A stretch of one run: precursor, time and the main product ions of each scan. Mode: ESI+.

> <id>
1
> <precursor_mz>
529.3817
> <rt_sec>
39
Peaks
89.058 [155]
89.069 [155]
103.075 [334]
115.087 [176]
119.085 [449]
133.081 [569]
133.089 [759]
159.135 [208]
191.123 [682]
203.167 [938]
416.217 [2683]
469.152 [2137]
512.342 [1117]
529.384 [10000]

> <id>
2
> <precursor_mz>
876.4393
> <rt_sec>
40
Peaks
119.086 [825]
135.080 [243]
194.117 [2272]
224.108 [292]
252.103 [322]
281.137 [482]
397.203 [166]
415.213 [7847]
416.212 [199]
417.209 [109]
417.225 [107]
432.237 [3191]
437.189 [213]
445.213 [10000]
460.272 [562]
461.274 [956]
462.229 [132]
462.277 [692]
859.419 [547]
876.442 [1199]

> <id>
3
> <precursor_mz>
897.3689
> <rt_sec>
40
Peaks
451.711 [116]
453.167 [10000]
483.168 [6050]
483.250 [307]
897.362 [1460]

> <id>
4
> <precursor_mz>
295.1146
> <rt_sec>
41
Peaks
97.024 [469]
105.067 [488]
116.973 [429]
127.039 [268]
133.065 [10000]
133.103 [274]
145.054 [605]
151.079 [487]
161.101 [805]
162.099 [303]
195.037 [2344]
203.085 [339]
235.182 [243]
237.081 [1831]
249.223 [125]
277.109 [2068]
277.217 [880]
277.234 [1100]
295.115 [4880]

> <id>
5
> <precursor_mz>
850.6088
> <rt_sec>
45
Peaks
119.085 [255]
120.088 [185]
133.084 [66]
135.079 [64]
145.122 [81]
159.139 [102]
189.149 [59]
203.162 [89]
281.136 [104]
282.141 [81]
283.144 [65]
415.209 [562]
416.214 [1145]
417.217 [1361]
418.219 [982]
419.222 [453]
432.236 [202]
433.240 [470]
434.243 [736]
435.242 [516]
436.249 [213]
437.193 [1046]
438.196 [115]
833.586 [258]
850.606 [10000]

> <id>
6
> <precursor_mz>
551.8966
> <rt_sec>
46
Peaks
59.054 [327]
59.061 [204]
89.063 [402]
101.096 [260]
133.087 [1350]
177.110 [425]
191.124 [294]
203.171 [759]
249.169 [672]
264.197 [692]
305.235 [743]
449.156 [677]
467.153 [230]
517.216 [968]
542.882 [744]
543.379 [1240]
543.396 [1860]
551.899 [10000]

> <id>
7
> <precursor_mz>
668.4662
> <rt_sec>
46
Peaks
59.053 [132]
59.064 [435]
60.057 [118]
89.060 [72]
119.096 [125]
133.088 [132]
145.125 [275]
159.143 [96]
177.115 [456]
195.030 [372]
203.173 [217]
233.182 [116]
235.152 [234]
249.168 [180]
253.091 [1345]
300.252 [264]
330.257 [277]
415.206 [1346]
416.212 [466]
417.227 [311]
432.239 [1108]
453.147 [162]
473.257 [621]
473.275 [166]
474.272 [4414]
534.722 [264]
659.946 [1663]
668.466 [10000]

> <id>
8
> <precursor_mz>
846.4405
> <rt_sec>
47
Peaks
119.086 [1038]
135.081 [312]
281.139 [757]
295.117 [159]
397.201 [175]
415.210 [10000]
432.237 [3110]
846.441 [1033]

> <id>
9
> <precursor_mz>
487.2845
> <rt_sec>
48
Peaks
59.063 [1664]
73.081 [370]
100.110 [141]
119.083 [115]
487.281 [10000]

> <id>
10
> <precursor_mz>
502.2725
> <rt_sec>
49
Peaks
58.081 [73]
88.076 [1740]
119.086 [1445]
135.080 [149]
137.095 [113]
177.125 [64]
255.210 [115]
263.201 [925]
279.237 [335]
281.133 [81]
281.141 [202]
281.245 [734]
291.232 [219]
297.240 [554]
308.255 [268]
317.268 [286]
413.347 [212]
415.207 [1807]
431.346 [200]
449.355 [153]
449.377 [425]
457.216 [292]
467.371 [1440]
467.394 [87]
485.245 [106]
485.365 [1114]
485.392 [336]
502.278 [10000]

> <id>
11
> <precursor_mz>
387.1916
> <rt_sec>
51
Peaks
55.059 [186]
57.078 [173]
83.050 [555]
84.053 [228]
105.071 [150]
130.078 [161]
147.116 [228]
175.016 [2069]
176.021 [125]
227.046 [447]
227.060 [283]
228.052 [426]
231.079 [396]
232.086 [115]
257.057 [403]
258.061 [652]
275.070 [508]
284.115 [285]
313.120 [2869]
314.124 [7373]
330.079 [103]
331.131 [3823]
369.168 [145]
370.187 [10000]
370.222 [109]
387.194 [4958]

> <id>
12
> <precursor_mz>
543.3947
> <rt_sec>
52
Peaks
59.064 [437]
89.062 [573]
101.067 [152]
101.098 [76]
129.070 [172]
129.102 [517]
133.085 [350]
134.089 [395]
145.124 [365]
147.099 [414]
191.125 [419]
327.192 [411]
327.207 [265]
437.193 [5332]
470.122 [1151]
483.267 [333]
487.126 [837]
526.175 [870]
526.406 [522]
534.883 [964]
534.898 [175]
535.404 [263]
543.397 [10000]

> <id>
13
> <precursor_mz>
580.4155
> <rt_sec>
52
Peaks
59.052 [153]
59.058 [229]
89.061 [351]
103.078 [151]
115.117 [160]
133.088 [450]
145.116 [358]
159.137 [516]
166.134 [144]
177.111 [371]
189.149 [460]
195.038 [597]
203.165 [212]
205.150 [320]
261.207 [120]
305.238 [325]
395.115 [554]
415.196 [454]
415.214 [227]
433.148 [155]
437.192 [350]
437.201 [155]
449.176 [158]
451.159 [118]
520.186 [678]
563.252 [794]
571.901 [2128]
580.417 [10000]

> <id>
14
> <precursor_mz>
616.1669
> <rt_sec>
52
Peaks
59.052 [109]
101.096 [56]
103.077 [67]
115.109 [59]
133.085 [57]
145.123 [53]
147.102 [101]
159.136 [392]
173.158 [109]
191.127 [84]
203.166 [95]
217.181 [90]
230.252 [101]
249.161 [52]
275.220 [55]
363.288 [190]
365.773 [85]
498.155 [346]
556.174 [52]
557.155 [1481]
599.126 [54]
599.430 [406]
599.454 [373]
607.922 [164]
616.176 [10000]

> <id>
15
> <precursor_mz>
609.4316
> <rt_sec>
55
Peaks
116.968 [836]
134.979 [174]
195.037 [10000]
600.926 [309]
609.440 [2520]

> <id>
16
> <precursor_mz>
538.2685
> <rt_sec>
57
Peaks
135.023 [255]
147.021 [168]
175.017 [168]
230.240 [175]
275.068 [294]
299.066 [213]
321.029 [207]
331.131 [1543]
339.053 [305]
377.085 [786]
387.195 [1517]
395.102 [2291]
415.203 [346]
433.151 [1147]
433.170 [361]
451.165 [9097]
453.172 [197]
457.379 [198]
461.181 [232]
475.369 [328]
485.351 [161]
485.377 [136]
493.214 [5044]
503.378 [208]
521.116 [141]
521.256 [141]
529.380 [240]
538.267 [10000]

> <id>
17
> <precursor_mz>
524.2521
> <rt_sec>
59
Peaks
165.032 [135]
175.017 [170]
321.030 [163]
331.131 [1250]
339.038 [259]
377.090 [603]
387.193 [738]
395.102 [2333]
433.153 [740]
450.154 [134]
451.164 [10000]
507.227 [706]
524.251 [1138]

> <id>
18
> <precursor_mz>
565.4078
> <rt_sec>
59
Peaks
59.063 [3038]
89.060 [380]
133.089 [412]
147.106 [247]
159.136 [407]
173.154 [226]
195.036 [915]
203.165 [383]
230.253 [220]
371.063 [900]
393.090 [703]
449.151 [1229]
451.160 [502]
505.318 [314]
506.227 [508]
509.214 [4690]
520.228 [441]
548.266 [314]
556.900 [2992]
565.415 [10000]

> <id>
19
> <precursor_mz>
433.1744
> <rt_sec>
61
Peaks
107.086 [319]
108.092 [112]
119.086 [3586]
120.090 [1874]
129.055 [252]
131.069 [116]
133.065 [948]
134.068 [592]
135.081 [1631]
136.084 [829]
147.072 [139]
195.037 [138]
240.077 [111]
264.127 [111]
281.137 [893]
282.144 [1415]
295.128 [139]
296.117 [123]
388.185 [115]
398.206 [268]
415.217 [133]
416.216 [10000]
433.181 [434]

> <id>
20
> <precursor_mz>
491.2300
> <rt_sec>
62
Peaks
59.063 [2622]
120.088 [93]
177.108 [56]
195.032 [453]
331.137 [154]
389.219 [250]
403.359 [255]
432.221 [264]
432.240 [264]
455.359 [181]
456.256 [181]
473.340 [92]
473.355 [307]
473.371 [184]
474.262 [614]
491.230 [10000]

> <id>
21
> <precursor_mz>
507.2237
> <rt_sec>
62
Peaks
116.968 [1641]
139.052 [859]
195.037 [10000]
230.249 [829]
297.127 [941]
324.940 [984]
331.116 [994]
331.127 [662]
331.137 [1656]
377.087 [2003]
395.090 [2291]
447.137 [385]
451.144 [1289]
451.166 [5669]

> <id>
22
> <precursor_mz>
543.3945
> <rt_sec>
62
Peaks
86.098 [490]
104.108 [1614]
105.112 [487]
125.000 [733]
159.139 [604]
184.074 [10000]
185.077 [2350]
230.249 [1114]
231.250 [534]
338.018 [313]
414.052 [361]
423.149 [365]
437.193 [1320]
469.121 [630]
470.122 [3060]
483.166 [561]
487.102 [626]
508.342 [480]
525.315 [4455]
525.349 [341]
526.178 [3693]
526.390 [455]
526.418 [325]
534.874 [623]
534.893 [1937]
543.397 [7154]

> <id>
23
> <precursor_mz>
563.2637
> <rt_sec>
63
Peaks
59.063 [9172]
59.085 [433]
116.969 [1159]
195.037 [10000]
337.203 [1035]
503.136 [1012]
518.326 [856]
557.739 [1066]

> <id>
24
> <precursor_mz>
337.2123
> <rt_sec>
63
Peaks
59.062 [511]
59.068 [1534]
133.064 [4220]
216.950 [4900]
256.958 [3200]
277.019 [2215]
279.088 [10000]
295.047 [2285]

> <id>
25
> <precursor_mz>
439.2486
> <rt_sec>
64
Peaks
89.062 [2587]
119.086 [10000]
133.058 [633]
133.064 [4022]
240.149 [2974]
256.960 [2638]
261.105 [1772]
261.125 [1772]
353.258 [2062]
368.301 [2105]
386.317 [3233]

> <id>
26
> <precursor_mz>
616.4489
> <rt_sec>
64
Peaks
59.054 [126]
89.063 [270]
133.087 [307]
145.126 [85]
147.104 [121]
159.138 [269]
177.113 [363]
191.124 [81]
217.172 [78]
221.138 [139]
230.244 [193]
265.173 [114]
317.201 [188]
387.190 [115]
433.152 [396]
459.251 [86]
459.283 [439]
465.179 [247]
498.148 [131]
512.370 [79]
556.247 [83]
557.165 [953]
581.245 [85]
599.250 [726]
599.436 [1019]
599.458 [258]
607.939 [350]
616.451 [10000]

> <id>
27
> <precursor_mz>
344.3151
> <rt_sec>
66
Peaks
128.063 [327]
129.068 [869]
133.097 [167]
151.055 [119]
152.062 [238]
153.073 [776]
157.103 [570]
168.058 [250]
178.081 [257]
185.111 [197]
185.137 [295]
185.146 [197]
199.147 [204]
215.027 [1066]
233.035 [957]
251.057 [737]
273.248 [359]
309.230 [679]
326.148 [174]
327.080 [10000]
327.209 [698]
344.316 [2115]

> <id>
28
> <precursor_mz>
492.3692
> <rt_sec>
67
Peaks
59.062 [419]
86.098 [337]
184.065 [1110]
184.079 [3453]
195.033 [762]
251.043 [576]
251.056 [2017]
307.108 [4621]
363.173 [8514]
419.237 [10000]
474.352 [1188]
475.241 [397]
475.280 [1586]
475.296 [6484]

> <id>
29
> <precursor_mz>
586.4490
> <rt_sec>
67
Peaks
57.070 [76]
59.054 [97]
101.094 [101]
115.113 [135]
133.091 [116]
159.137 [245]
173.154 [374]
177.110 [101]
203.133 [72]
217.183 [278]
274.274 [1344]
275.223 [125]
313.136 [89]
339.245 [209]
358.211 [95]
371.225 [510]
393.083 [200]
493.312 [56]
505.416 [57]
526.155 [116]
569.416 [2803]
586.451 [10000]

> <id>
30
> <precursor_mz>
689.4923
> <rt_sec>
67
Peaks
59.055 [739]
87.085 [538]
89.061 [544]
101.097 [580]
103.076 [585]
115.111 [1031]
131.112 [440]
159.140 [1697]
217.177 [1415]
274.273 [10000]
275.280 [8039]
321.230 [1378]
391.170 [5700]
598.238 [1880]
629.181 [1928]
672.517 [4486]
680.970 [2507]

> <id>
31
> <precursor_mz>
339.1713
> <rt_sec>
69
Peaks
98.977 [4321]
129.077 [308]
158.998 [6382]
219.019 [3416]
227.049 [3682]
256.958 [870]
256.967 [5005]
279.034 [3174]
283.107 [9917]
339.173 [10000]

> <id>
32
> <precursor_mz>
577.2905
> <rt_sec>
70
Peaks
59.064 [788]
195.035 [695]
278.230 [266]
467.151 [460]
480.396 [583]
577.289 [10000]

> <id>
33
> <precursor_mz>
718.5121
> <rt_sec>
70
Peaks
89.057 [78]
133.091 [541]
177.110 [294]
274.273 [91]
304.304 [385]
321.234 [495]
322.243 [496]
322.251 [297]
358.214 [1359]
547.328 [2491]
710.009 [147]
718.522 [10000]

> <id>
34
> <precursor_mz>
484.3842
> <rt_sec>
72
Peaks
88.078 [163]
89.058 [499]
133.079 [172]
133.094 [717]
177.110 [793]
205.158 [213]
221.142 [222]
263.239 [323]
273.244 [575]
279.224 [166]
283.175 [251]
290.266 [254]
305.277 [174]
317.248 [354]
327.207 [1509]
385.334 [390]
395.327 [395]
403.359 [948]
407.349 [501]
407.364 [753]
413.335 [707]
421.371 [816]
431.352 [3672]
449.097 [421]
449.361 [3206]
467.367 [7559]
475.861 [217]
484.384 [10000]

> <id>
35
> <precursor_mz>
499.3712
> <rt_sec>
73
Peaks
59.063 [5649]
100.112 [373]
373.961 [5410]
490.861 [4131]
499.367 [10000]

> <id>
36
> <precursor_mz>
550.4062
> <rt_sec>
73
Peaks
57.075 [269]
59.050 [868]
89.063 [673]
104.108 [121]
105.071 [122]
115.110 [128]
119.050 [2427]
119.083 [2834]
135.075 [553]
159.142 [600]
191.126 [329]
265.113 [968]
351.267 [668]
399.177 [8755]
477.187 [260]
490.134 [1053]
515.374 [270]
533.227 [1647]
533.256 [2451]
533.280 [1098]
541.884 [553]
541.902 [2352]
550.406 [10000]

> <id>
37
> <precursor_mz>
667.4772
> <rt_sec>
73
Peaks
59.057 [197]
115.102 [275]
159.134 [646]
195.039 [119]
275.272 [142]
282.210 [287]
473.272 [928]
503.166 [574]
607.284 [3306]
667.480 [10000]

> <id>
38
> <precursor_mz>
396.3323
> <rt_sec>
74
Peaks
57.073 [111]
57.077 [172]
71.089 [565]
85.102 [327]
89.063 [1019]
101.060 [1030]
113.134 [345]
121.027 [195]
133.076 [204]
133.086 [690]
141.167 [280]
146.112 [214]
149.023 [4822]
151.102 [145]
159.058 [223]
177.114 [314]
185.196 [602]
195.119 [412]
221.146 [351]
239.146 [2561]
249.082 [838]
261.152 [763]
355.173 [334]
379.213 [3152]
379.248 [345]
379.305 [10000]
396.328 [7358]

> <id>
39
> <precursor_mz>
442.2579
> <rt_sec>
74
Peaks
95.048 [135]
107.088 [181]
117.089 [150]
119.085 [739]
129.057 [129]
133.066 [403]
135.081 [488]
171.113 [162]
199.114 [182]
207.100 [542]
263.127 [2258]
397.201 [10000]
425.323 [313]
425.352 [156]
442.259 [2559]

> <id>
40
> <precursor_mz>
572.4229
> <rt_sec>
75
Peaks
89.064 [1068]
104.108 [82]
133.085 [559]
145.126 [292]
147.103 [294]
159.139 [510]
184.074 [1559]
191.125 [894]
195.032 [226]
263.194 [393]
274.276 [736]
527.256 [371]
537.413 [187]
555.423 [762]
563.896 [192]
572.424 [10000]

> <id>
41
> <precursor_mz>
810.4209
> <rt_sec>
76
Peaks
119.088 [178]
207.103 [220]
217.121 [113]
263.127 [535]
291.235 [129]
397.201 [10000]
414.229 [328]
557.159 [264]
616.173 [5913]
793.537 [195]
810.416 [196]

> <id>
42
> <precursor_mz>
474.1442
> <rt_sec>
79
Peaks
59.063 [974]
161.139 [158]
177.125 [220]
195.036 [404]
226.951 [499]
253.061 [263]
254.958 [198]
271.076 [136]
280.085 [138]
299.023 [215]
317.047 [295]
333.066 [302]
353.255 [155]
377.059 [522]
417.090 [3066]
417.122 [380]
433.121 [10000]
439.297 [390]
439.322 [942]
439.345 [130]
451.130 [967]
474.144 [3560]

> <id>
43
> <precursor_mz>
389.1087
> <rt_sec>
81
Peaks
116.968 [2529]
134.978 [350]
152.989 [188]
195.036 [10000]
207.034 [273]
223.064 [197]
281.050 [282]
329.009 [167]
371.057 [1738]

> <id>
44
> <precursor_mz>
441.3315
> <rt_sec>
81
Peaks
59.063 [3840]
87.041 [371]
119.085 [217]
133.089 [2717]
133.100 [688]
155.101 [990]
177.117 [264]
195.043 [1249]
199.129 [280]
199.170 [841]
217.179 [878]
221.134 [1182]
256.966 [1274]
290.144 [677]
320.936 [1423]
340.210 [10000]
348.703 [1113]
348.725 [6440]
441.333 [8618]

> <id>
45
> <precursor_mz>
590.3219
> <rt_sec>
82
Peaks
89.061 [92]
104.108 [730]
119.084 [107]
121.067 [108]
133.088 [433]
146.979 [59]
163.113 [94]
165.094 [289]
177.104 [98]
209.125 [283]
247.208 [354]
253.139 [78]
273.227 [121]
291.232 [652]
292.220 [167]
335.255 [134]
359.209 [139]
385.267 [168]
415.210 [598]
447.255 [712]
485.347 [215]
489.186 [162]
493.387 [163]
531.248 [3901]
545.347 [257]
573.398 [2148]
573.426 [146]
590.319 [10000]

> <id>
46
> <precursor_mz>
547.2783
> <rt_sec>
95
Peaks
59.063 [1035]
59.074 [337]
86.097 [433]
104.108 [1783]
105.114 [483]
125.001 [314]
184.073 [10000]
185.075 [1969]
195.035 [1508]
258.116 [369]
364.293 [532]
529.343 [3900]
530.385 [1090]
545.602 [1038]
547.278 [6497]

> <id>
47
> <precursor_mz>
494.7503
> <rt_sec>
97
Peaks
59.068 [2136]
82.994 [1013]
133.061 [321]
147.024 [2360]
165.028 [1071]
183.044 [2631]
184.070 [4146]
184.079 [2733]
228.998 [3679]
283.262 [468]
284.163 [1405]
300.301 [3370]
379.089 [541]
431.335 [1731]
435.175 [10000]
441.357 [1168]
477.201 [607]
477.217 [4250]
477.347 [607]

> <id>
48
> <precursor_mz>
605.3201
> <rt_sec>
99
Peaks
59.063 [636]
184.073 [924]
185.077 [489]
217.017 [947]
411.044 [997]
529.353 [674]
546.374 [365]
547.356 [10000]
603.476 [430]
605.317 [8502]

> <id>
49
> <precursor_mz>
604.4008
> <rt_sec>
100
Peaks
89.060 [127]
104.107 [393]
104.122 [115]
184.071 [1161]
219.967 [133]
305.241 [118]
417.244 [183]
419.256 [368]
447.264 [142]
507.323 [202]
528.340 [671]
528.367 [103]
546.356 [10000]
587.389 [408]
587.416 [598]

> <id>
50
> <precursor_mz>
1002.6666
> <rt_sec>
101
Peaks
104.109 [90]
184.067 [60]
184.080 [99]
459.257 [267]
478.329 [473]
496.339 [2479]
497.340 [131]
518.317 [783]
518.348 [100]
534.295 [684]
599.439 [72]
755.001 [80]
910.551 [133]
991.663 [3213]
991.714 [138]
1002.653 [10000]

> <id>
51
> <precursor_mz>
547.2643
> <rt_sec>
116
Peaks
59.060 [243]
105.110 [1260]
119.088 [1207]
124.998 [471]
133.070 [850]
184.071 [3216]
185.072 [430]
195.034 [1226]
219.059 [468]
232.982 [322]
319.193 [314]
353.134 [1979]
353.233 [396]
413.181 [428]
413.200 [928]
427.007 [2103]
445.016 [667]
474.285 [918]
485.285 [232]
487.034 [3100]
487.203 [10000]
487.271 [5271]
487.320 [3333]
488.269 [5896]
529.349 [1616]
529.430 [970]
530.263 [970]
547.265 [4765]

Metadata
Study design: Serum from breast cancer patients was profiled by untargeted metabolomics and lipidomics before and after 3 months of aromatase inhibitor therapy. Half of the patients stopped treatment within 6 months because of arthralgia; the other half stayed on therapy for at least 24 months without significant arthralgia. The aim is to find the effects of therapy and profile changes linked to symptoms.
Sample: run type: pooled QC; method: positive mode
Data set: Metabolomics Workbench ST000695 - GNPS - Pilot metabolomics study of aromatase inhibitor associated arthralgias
